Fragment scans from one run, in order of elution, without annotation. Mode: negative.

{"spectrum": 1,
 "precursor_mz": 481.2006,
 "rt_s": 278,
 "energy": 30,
 "peakList": [[169.1615, 181], [357.2558, 469], [366.1548, 220], [401.2454, 999]]}

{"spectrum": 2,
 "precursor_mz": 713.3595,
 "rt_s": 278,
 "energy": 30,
 "peakList": [[161.0236, 79], [713.3600, 999]]}

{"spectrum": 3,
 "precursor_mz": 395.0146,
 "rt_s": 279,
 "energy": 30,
 "peakList": [[121.0313, 573], [165.0162, 563], [283.0235, 999], [285.0331, 454], [298.0487, 971], [300.0252, 714], [300.0532, 943], [315.0549, 802], [327.2180, 419]]}

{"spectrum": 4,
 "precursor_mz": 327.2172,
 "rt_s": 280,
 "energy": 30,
 "peakList": [[171.1015, 999]]}

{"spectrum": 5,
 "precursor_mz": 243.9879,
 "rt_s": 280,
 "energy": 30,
 "peakList": [[214.0247, 710], [226.0274, 334], [227.0346, 879], [242.0196, 999]]}

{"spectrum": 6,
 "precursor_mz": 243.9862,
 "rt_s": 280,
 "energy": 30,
 "peakList": [[165.0192, 450], [226.0249, 500], [242.0217, 999]]}

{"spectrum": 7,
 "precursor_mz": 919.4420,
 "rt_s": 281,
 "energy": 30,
 "peakList": [[919.4428, 999]]}

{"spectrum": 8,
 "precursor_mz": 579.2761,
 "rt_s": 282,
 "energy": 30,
 "peakList": [[133.0270, 230], [161.0235, 999], [451.9978, 128], [579.2833, 773]]}

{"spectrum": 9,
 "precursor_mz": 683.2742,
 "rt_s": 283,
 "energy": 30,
 "peakList": [[242.1110, 456], [285.1275, 547], [448.2672, 275], [510.4300, 271], [547.2322, 940], [607.2596, 704], [651.2533, 999]]}

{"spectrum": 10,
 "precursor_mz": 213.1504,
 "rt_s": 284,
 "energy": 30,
 "peakList": [[124.8144, 999]]}

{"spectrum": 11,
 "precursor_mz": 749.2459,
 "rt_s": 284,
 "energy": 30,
 "peakList": [[613.2072, 597], [673.2329, 999], [705.2611, 464]]}

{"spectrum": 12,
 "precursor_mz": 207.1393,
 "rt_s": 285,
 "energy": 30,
 "peakList": [[207.1391, 999]]}

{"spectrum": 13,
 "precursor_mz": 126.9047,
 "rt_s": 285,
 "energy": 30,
 "peakList": [[126.9049, 999]]}

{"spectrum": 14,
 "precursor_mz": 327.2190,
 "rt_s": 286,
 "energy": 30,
 "peakList": [[197.1183, 999]]}

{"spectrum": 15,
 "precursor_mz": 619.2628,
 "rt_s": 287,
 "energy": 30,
 "peakList": [[363.9047, 999]]}

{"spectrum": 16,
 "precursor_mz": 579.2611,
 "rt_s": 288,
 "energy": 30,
 "peakList": [[161.0243, 999]]}

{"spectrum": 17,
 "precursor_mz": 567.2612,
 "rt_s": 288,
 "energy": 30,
 "peakList": [[202.8270, 999]]}

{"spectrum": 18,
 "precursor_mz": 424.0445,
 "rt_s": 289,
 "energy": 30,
 "peakList": [[314.0400, 725], [328.0584, 262], [329.0618, 999]]}

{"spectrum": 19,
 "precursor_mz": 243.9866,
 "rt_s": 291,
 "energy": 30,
 "peakList": [[158.0363, 298], [226.0262, 320], [242.0239, 999]]}

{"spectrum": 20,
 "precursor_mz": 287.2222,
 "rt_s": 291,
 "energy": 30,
 "peakList": [[287.2262, 999]]}

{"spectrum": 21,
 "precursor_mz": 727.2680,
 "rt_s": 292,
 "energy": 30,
 "peakList": [[275.4551, 190], [607.2595, 999], [651.2526, 766], [652.5970, 293]]}

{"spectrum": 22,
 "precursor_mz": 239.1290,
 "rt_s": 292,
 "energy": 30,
 "peakList": [[139.0398, 999]]}

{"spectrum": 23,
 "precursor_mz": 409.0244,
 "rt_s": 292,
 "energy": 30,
 "peakList": [[299.0213, 402], [314.0449, 999], [329.0679, 123]]}

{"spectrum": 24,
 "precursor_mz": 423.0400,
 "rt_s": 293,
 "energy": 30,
 "peakList": [[285.0433, 56], [313.0367, 812], [328.0595, 999], [343.0841, 148]]}

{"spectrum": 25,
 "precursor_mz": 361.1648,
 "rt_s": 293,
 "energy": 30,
 "peakList": [[220.1469, 391], [221.1551, 999], [236.1049, 515], [247.8368, 151]]}

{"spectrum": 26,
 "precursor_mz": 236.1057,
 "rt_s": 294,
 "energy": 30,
 "peakList": [[177.0909, 999], [217.0873, 624]]}

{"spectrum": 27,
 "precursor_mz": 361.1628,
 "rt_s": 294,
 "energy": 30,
 "peakList": [[220.1469, 546], [221.1553, 999], [236.1046, 765]]}

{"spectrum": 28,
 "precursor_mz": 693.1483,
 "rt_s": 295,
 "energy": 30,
 "peakList": [[339.0518, 999]]}

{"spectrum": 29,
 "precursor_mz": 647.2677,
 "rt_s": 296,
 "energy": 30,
 "peakList": [[161.0239, 256], [603.2825, 999]]}

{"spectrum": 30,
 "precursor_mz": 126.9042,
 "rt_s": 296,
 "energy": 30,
 "peakList": [[126.9041, 999]]}

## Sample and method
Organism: Ipomoea batatas
MS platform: Shimadzu LCMS-9030
Preparation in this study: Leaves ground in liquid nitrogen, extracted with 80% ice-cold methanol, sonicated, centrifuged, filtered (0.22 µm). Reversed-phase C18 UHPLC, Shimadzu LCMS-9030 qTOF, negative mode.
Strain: Atacama
Method: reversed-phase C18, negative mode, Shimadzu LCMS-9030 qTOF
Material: leaves
Extract: 80% methanol
This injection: chromatography: Reversed phase; Shim pack Velox C18 (100 x 2.1 mm, 2.7 um)
Dataset: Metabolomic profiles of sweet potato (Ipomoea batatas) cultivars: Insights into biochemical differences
